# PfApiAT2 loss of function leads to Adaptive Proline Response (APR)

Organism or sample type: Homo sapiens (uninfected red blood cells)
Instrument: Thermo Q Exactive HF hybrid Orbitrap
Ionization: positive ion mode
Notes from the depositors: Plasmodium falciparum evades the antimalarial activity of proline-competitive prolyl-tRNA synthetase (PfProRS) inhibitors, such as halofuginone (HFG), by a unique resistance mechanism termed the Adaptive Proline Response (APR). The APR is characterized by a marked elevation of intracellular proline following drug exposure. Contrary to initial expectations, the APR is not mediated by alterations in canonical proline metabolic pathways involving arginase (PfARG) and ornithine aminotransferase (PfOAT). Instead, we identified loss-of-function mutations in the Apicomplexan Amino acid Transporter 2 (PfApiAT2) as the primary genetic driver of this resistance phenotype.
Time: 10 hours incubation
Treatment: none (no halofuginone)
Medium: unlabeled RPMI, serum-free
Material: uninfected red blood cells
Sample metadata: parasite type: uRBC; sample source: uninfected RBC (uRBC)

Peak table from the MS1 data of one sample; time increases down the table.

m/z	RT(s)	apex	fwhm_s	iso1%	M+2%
799.047	843	2.8e5	2	-	-
722.618	843	2.7e5	2	-	-
754.850	843	2.5e5	5	-	-
757.750	843	2.3e5	3	-	-
721.190	843	1.8e6	12	-	-
757.048	843	8.1e5	6	-	-
797.421	843	6.5e5	3	-	-
756.548	843	3.9e5	5	-	-
759.196	843	3.6e5	4	-	-
658.784	843	3.6e5	2	-	-
754.896	843	2.7e5	4	-	-
719.143	843	2.5e5	3	-	-
759.298	843	2.3e5	2	-	-
755.896	843	2.3e5	5	-	-
719.425	843	2.1e5	7	-	-
722.286	844	4.6e5	3	-	-
797.525	844	4.3e5	4	-	-
756.347	844	3.6e5	6	-	-
689.771	844	2.6e5	2	-	-
721.716	844	2.5e5	5	-	-
795.310	844	2.5e5	6	-	-
723.187	844	2.5e5	2	-	-
688.273	844	2.4e5	5	-	-
721.524	844	8.9e5	7	-	-
798.209	844	5.2e5	5	-	-
794.680	844	3.8e5	1	-	-
793.260	844	3.1e5	2	-	-
794.153	844	2.6e5	2	-	-
757.549	844	1.1e6	3	-	-
756.999	844	8.2e5	2	-	-
719.094	844	3.9e5	2	-	-
794.574	844	2.8e5	5	-	-
797.945	844	2.3e5	6	-	-
796.893	844	1.8e6	4	-	-
757.598	844	8.6e5	1	-	-
718.566	844	3.9e5	2	-	-
720.187	844	3.6e5	2	-	-
723.332	844	3.3e5	3	-	-
688.864	844	2.8e5	5	-	-
754.544	844	2.7e5	2	-	-
794.626	844	2.2e5	3	-	-
796.524	844	2.2e5	2	-	-
797.314	845	1.6e6	4	-	-
721.142	845	1.2e6	6	-	-
688.637	845	1.0e6	2	-	-
688.545	845	1.0e6	2	-	-
720.428	845	5.3e5	2	-	-
689.453	845	3.9e5	3	-	-
754.946	845	3.4e5	1	-	-
799.364	845	2.9e5	4	-	-
720.285	845	2.8e5	6	-	-
759.496	845	2.4e5	3	-	-
657.958	845	2.1e5	3	-	-
687.863	845	2.1e5	4	-	-
688.316	845	5.3e5	2	-	-
758.249	845	4.9e5	9	-	-
794.261	845	3.1e5	4	-	-
759.398	845	2.6e5	2	-	-
720.379	845	2.5e5	2	-	-
721.333	845	2.0e6	7	-	-
797.367	845	1.2e6	6	-	-
688.500	845	1.1e6	7	-	-
757.648	845	8.1e5	1	-	-
796.313	845	4.7e5	6	-	-
759.347	845	4.0e5	1	-	-
794.525	845	3.3e5	2	-	-
722.570	845	3.0e5	2	-	-
796.049	845	2.9e5	6	-	-
688.912	845	2.4e5	5	-	-
756.448	845	3.8e5	2	76	-
797.580	845	3.7e5	1	57	-
720.999	845	3.5e5	4	-	-
797.262	846	1.6e6	16	-	-
688.591	846	1.5e6	4	-	-
658.741	846	6.0e5	2	-	-
759.146	846	5.5e5	1	-	-
797.525	846	5.4e5	1	-	-
798.474	846	3.8e5	3	-	-
720.620	846	3.4e5	2	90	-
756.698	846	3.1e5	4	-	-
687.726	846	2.8e5	4	-	-
754.497	846	2.6e5	5	-	-
756.248	846	2.4e5	7	-	-
757.899	846	2.2e5	4	-	-
720.760	846	3.0e5	5	-	-
723.379	846	2.8e5	2	-	-
796.367	846	3.9e5	2	-	-
720.382	846	3.4e5	3	-	-
794.574	846	2.9e5	4	-	-
720.665	846	2.7e5	11	-	-
793.417	846	2.3e5	4	-	-
688.683	847	9.2e5	1	-	-
798.314	847	4.6e5	7	-	-
759.045	847	2.4e5	2	-	-
793.208	847	2.2e5	3	-	-
797.209	847	2.1e6	13	-	-
688.729	847	6.9e5	2	-	-
756.498	847	5.4e5	2	115	-
756.400	847	5.1e5	2	-	-
689.546	847	3.9e5	2	-	-
719.186	847	3.5e5	4	-	-
796.737	847	3.5e5	2	-	-
658.871	847	3.1e5	2	-	-
793.946	847	3.0e5	2	-	-
754.997	847	2.5e5	2	-	-
757.048	847	8.6e5	2	-	-
658.611	847	6.4e5	1	-	-
798.156	847	5.2e5	2	-	-
720.477	847	3.8e5	2	-	-
756.197	847	3.5e5	2	-	-
754.397	847	3.4e5	6	-	-
720.571	847	3.0e5	4	82	-
689.499	847	2.9e5	4	-	-
758.748	847	2.9e5	5	-	-
796.946	847	1.8e6	13	-	-
757.499	847	1.8e6	2	-	-
688.272	847	5.0e5	4	-	-
754.346	847	4.5e5	1	-	-
756.598	847	4.2e5	15	-	-
798.522	847	3.3e5	5	47	-
722.618	847	2.2e5	6	-	-
717.906	847	2.2e5	3	-	-
721.571	848	6.1e5	3	-	-
756.452	848	2.8e5	3	-	-
759.399	848	2.6e5	4	-	-
659.697	848	2.5e5	2	-	-
795.100	848	2.4e5	2	-	-
722.716	848	2.2e5	2	-	-
753.555	848	2.1e5	2	-	-
757.098	848	1.4e6	12	-	-
758.451	848	6.5e5	2	62	-
722.190	848	5.3e5	2	-	-
758.299	848	4.2e5	2	-	-
758.548	848	4.0e5	3	53	-
799.313	848	3.4e5	5	-	-
799.422	848	2.7e5	2	-	-
755.896	848	2.1e5	3	-	-
799.368	848	3.4e5	2	-	-
688.818	848	3.2e5	5	-	-
793.734	848	2.9e5	2	-	-
794.789	848	2.8e5	3	-	-
658.567	848	5.8e5	3	-	-
758.349	848	4.5e5	6	60	-
796.208	848	4.4e5	14	-	-
755.098	848	3.0e5	11	-	-
719.618	848	2.3e5	4	-	-
721.285	849	2.1e6	10	-	-
658.698	849	8.6e5	1	-	-
797.420	849	6.6e5	6	-	-
758.199	849	5.1e5	5	-	-
688.772	849	4.8e5	2	-	-
796.156	849	4.2e5	2	-	-
794.733	849	3.9e5	1	-	-
794.945	849	3.1e5	5	-	-
754.296	849	3.0e5	5	-	-
799.785	849	3.0e5	4	-	-
794.994	849	2.9e5	2	-	-
755.297	849	2.7e5	1	-	-
799.155	849	2.5e5	3	-	-
799.210	849	2.3e5	3	-	-
797.946	849	3.9e5	4	-	-
755.048	849	3.0e5	7	61	-
755.199	849	2.5e5	3	-	-
720.331	849	4.1e5	2	74	-
758.800	849	3.8e5	1	-	-
686.773	849	2.4e5	2	-	-
758.698	849	2.2e5	5	-	-
719.000	849	2.1e5	2	-	-
796.998	850	2.3e6	15	13	5
688.636	850	8.2e5	2	-	-
758.400	850	7.7e5	2	-	-
688.364	850	6.4e5	3	-	-
722.333	850	5.3e5	10	34	-
756.749	850	3.3e5	3	-	-
723.284	850	3.3e5	4	-	-
722.522	850	2.8e5	9	-	-
720.521	850	2.8e5	3	-	-
722.380	850	5.6e5	4	-	-
721.619	850	4.6e5	3	-	-
796.262	850	3.8e5	3	-	-
759.449	850	3.6e5	3	41	-
758.600	850	3.3e5	2	-	-
794.107	850	2.3e5	2	-	-
720.954	850	2.4e5	2	-	-
721.429	850	1.6e6	3	-	-
688.546	850	1.4e6	3	-	-
758.499	850	4.1e5	3	-	-
658.740	850	3.6e5	4	-	-
799.943	850	3.0e5	4	-	-
799.261	850	2.4e5	7	-	-
722.902	850	2.2e5	2	-	-
799.049	851	3.2e5	3	-	-
658.522	851	3.1e5	8	-	-
720.903	851	3.0e5	3	-	-
796.736	851	3.0e5	3	-	-
723.188	851	2.9e5	5	-	-
756.948	851	2.6e5	4	-	-
631.210	851	2.6e5	2	-	-
760.397	851	2.6e5	3	-	-
798.683	851	2.6e5	5	-	-
757.650	851	5.5e5	2	-	-
721.665	851	4.9e5	2	-	-
798.103	851	4.2e5	2	-	-
758.248	851	3.6e5	6	54	-
719.379	851	3.0e5	1	-	-
687.773	851	2.5e5	6	-	-
756.502	851	2.3e5	3	-	-
799.680	851	2.3e5	4	-	-
717.618	851	2.1e5	7	-	-
756.347	851	4.5e5	3	-	-
754.996	851	3.4e5	3	-	-
754.897	851	3.2e5	4	-	-
759.296	851	3.1e5	3	-	-
755.148	851	3.1e5	5	-	-
794.892	851	2.8e5	5	-	-
756.648	851	2.1e5	4	-	-
798.419	851	5.5e5	1	-	-
757.697	851	3.7e5	2	-	-
718.474	851	3.4e5	4	-	-
719.188	851	2.2e5	3	-	-
759.498	852	3.2e5	6	-	-
798.051	852	4.1e5	6	-	-
658.654	852	3.9e5	3	-	-
794.840	852	3.7e5	3	-	-
794.049	852	3.5e5	2	69	74
794.573	852	3.0e5	2	-	-
722.001	852	2.4e5	4	-	-
723.331	852	2.1e5	4	-	-
798.156	852	5.3e5	3	-	-
757.599	853	5.5e5	3	-	-
794.733	853	3.4e5	3	-	-
796.365	853	3.3e5	1	-	-
720.524	853	3.2e5	2	-	-
755.847	853	3.0e5	4	-	-
798.473	853	3.9e5	1	63	-
754.795	853	2.4e5	2	-	-
795.418	853	2.2e5	6	-	-
799.786	853	2.1e5	4	-	-
757.001	854	3.4e5	2	-	-
758.050	854	2.6e5	2	-	-
794.681	854	2.6e5	2	-	-
723.284	854	2.3e5	2	-	-
758.546	854	4.6e5	3	-	-
797.895	854	3.1e5	2	-	-
658.567	854	2.9e5	3	-	-
720.571	854	3.9e5	1	-	-
794.787	854	2.3e5	6	-	-
689.544	854	2.2e5	3	-	-
795.367	854	2.2e5	3	-	-
688.728	854	5.0e5	1	-	-
798.260	854	4.8e5	3	-	-
722.950	854	3.4e5	2	-	-
756.295	854	2.4e5	3	-	-
797.678	854	2.2e5	3	-	-
758.499	855	4.3e5	2	-	-
758.348	855	3.6e5	3	-	-
658.828	855	2.5e5	2	-	-
799.894	855	2.1e5	1	-	-
721.952	855	3.4e5	2	-	-
799.367	855	2.6e5	3	-	-
689.454	855	2.1e5	3	-	-
756.750	855	2.1e5	2	-	-
796.053	855	2.1e5	4	-	-
757.047	855	5.9e5	1	-	-
759.597	855	2.8e5	2	-	-
721.525	855	5.2e5	2	-	-
754.845	855	2.3e5	3	-	-
688.318	856	3.1e5	3	-	-
756.798	856	2.3e5	2	-	-
755.147	856	2.3e5	4	-	-
799.313	856	2.3e5	3	-	-
757.550	856	5.8e5	4	-	-
799.155	856	4.3e5	1	-	-
797.627	857	2.7e5	2	-	-
798.105	857	2.5e5	9	-	-
799.418	857	2.1e5	2	-	-
758.700	857	2.4e5	2	-	-
186.213	857	2.5e5	6	-	-
216.096	857	2.6e5	28	-	-
793.943	857	2.1e5	1	-	-
758.149	858	2.7e5	2	-	-
759.549	858	2.3e5	2	-	-
798.422	858	2.5e5	1	-	-
755.246	858	2.2e5	5	-	-
722.094	858	2.2e5	3	-	-
794.104	859	3.3e5	1	-	-
757.099	859	5.8e5	4	-	-
721.525	859	4.1e5	3	-	-
757.696	859	4.0e5	2	63	-
756.997	859	2.9e5	2	-	-
759.350	859	2.3e5	2	-	-
186.213	859	2.9e5	5	-	-
760.147	860	2.2e5	3	-	-
688.502	860	5.3e5	2	-	-
798.052	860	4.1e5	1	-	-
799.579	860	2.4e5	1	-	-
757.049	860	4.1e5	3	-	-
794.682	860	2.3e5	3	-	-
758.250	861	5.7e5	1	-	-
721.238	861	8.6e5	1	25	-
758.445	861	4.5e5	1	-	-
759.250	861	3.7e5	1	-	-
758.398	862	5.2e5	2	-	-
756.450	862	2.9e5	2	-	-
799.205	862	2.1e5	3	-	-
722.287	862	2.6e5	2	-	-
794.891	862	2.2e5	4	-	-
796.101	863	2.2e5	6	-	-
758.097	863	2.5e5	3	-	-
721.095	863	3.5e5	2	-	-
146.165	864	1.1e6	2	-	-
721.524	864	2.7e5	2	-	-
186.213	864	3.2e5	7	-	-
798.315	864	2.8e5	3	-	-
757.549	865	2.6e5	3	-	-
722.382	865	2.9e5	2	-	-
757.450	866	4.7e5	2	-	-
721.478	866	4.0e5	2	-	-
797.421	866	3.8e5	1	-	-
796.842	866	3.4e5	2	-	-
759.996	866	3.0e5	1	-	-
757.601	866	2.3e5	7	-	-
146.165	867	1.2e6	2	-	-
758.448	867	2.5e5	3	-	-
689.457	867	2.2e5	2	-	-
721.191	867	3.8e5	6	-	-
721.239	867	6.8e5	2	-	-
186.213	867	3.9e5	6	-	-
688.728	867	2.3e5	2	-	-
757.649	867	2.1e5	2	110	-
798.209	867	3.9e5	1	-	-
187.218	868	2.2e5	25	-	-
146.165	868	1.2e6	2	-	-
757.399	868	4.9e5	4	-	-
797.263	868	5.3e5	2	-	-
216.094	868	2.4e5	38	-	-
721.380	869	3.3e5	2	-	-
688.454	869	2.2e5	2	-	-
797.421	869	2.2e5	2	-	-
146.165	870	1.3e6	1	-	-
214.079	870	4.2e5	24	-	-
721.143	870	5.2e5	1	-	-
721.383	871	2.7e5	2	-	-
796.946	871	5.5e5	2	-	-
757.450	871	4.7e5	2	-	-
772.704	871	2.9e5	3	-	-
796.841	871	2.6e5	3	-	-
688.501	872	2.7e5	4	-	-
757.249	872	3.5e5	5	-	-
146.165	872	1.4e6	3	-	-
797.211	872	4.8e5	2	-	-
772.452	872	2.9e5	3	-	-
797.317	873	2.3e5	1	-	-
757.450	874	3.5e5	2	-	-
772.554	874	2.8e5	6	-	-
772.703	874	2.3e5	4	-	-
75.100	875	5.0e5	20	-	-
146.165	875	1.5e6	5	-	-
722.238	875	2.6e5	4	-	-
797.262	876	3.8e5	2	-	-
214.079	876	4.3e5	9	-	-
798.209	876	2.2e5	4	-	-
772.652	877	3.1e5	6	-	-
722.285	877	2.8e5	1	-	-
757.300	877	3.7e5	5	-	-
772.403	877	2.6e5	1	-	-
757.200	878	3.7e5	2	-	-
757.097	878	3.1e5	3	-	-
688.546	878	2.7e5	2	-	-
757.349	878	2.8e5	3	-	-
146.165	879	1.5e6	2	-	-
797.052	879	3.8e5	2	-	-
772.556	879	2.7e5	2	-	-
721.334	879	2.2e5	6	-	-
772.603	879	3.2e5	1	-	-
772.503	879	2.9e5	2	-	-
722.238	880	2.1e5	3	-	-
186.213	881	4.6e5	15	-	-
735.815	881	2.8e5	1	-	-
797.210	881	3.4e5	2	-	-
757.401	881	2.6e5	2	-	-
757.498	881	2.2e5	2	-	-
118.086	881	7.2e5	25	-	-
797.261	881	3.6e5	1	-	-
124.087	881	2.8e5	41	-	-
735.764	882	2.7e5	2	-	-
757.349	882	2.5e5	3	-	-
735.909	882	2.9e5	4	-	-
757.101	882	2.9e5	2	-	-
721.334	882	3.2e5	2	-	-
797.158	883	4.7e5	5	-	-
757.199	883	4.5e5	2	-	-
772.452	883	3.1e5	3	-	-
797.317	883	2.7e5	3	-	-
797.103	883	2.8e5	2	-	-
757.248	883	2.6e5	4	-	-
721.143	883	2.6e5	5	-	-
757.399	883	2.4e5	2	-	-
702.319	883	2.1e5	4	-	-
757.351	884	3.0e5	3	-	-
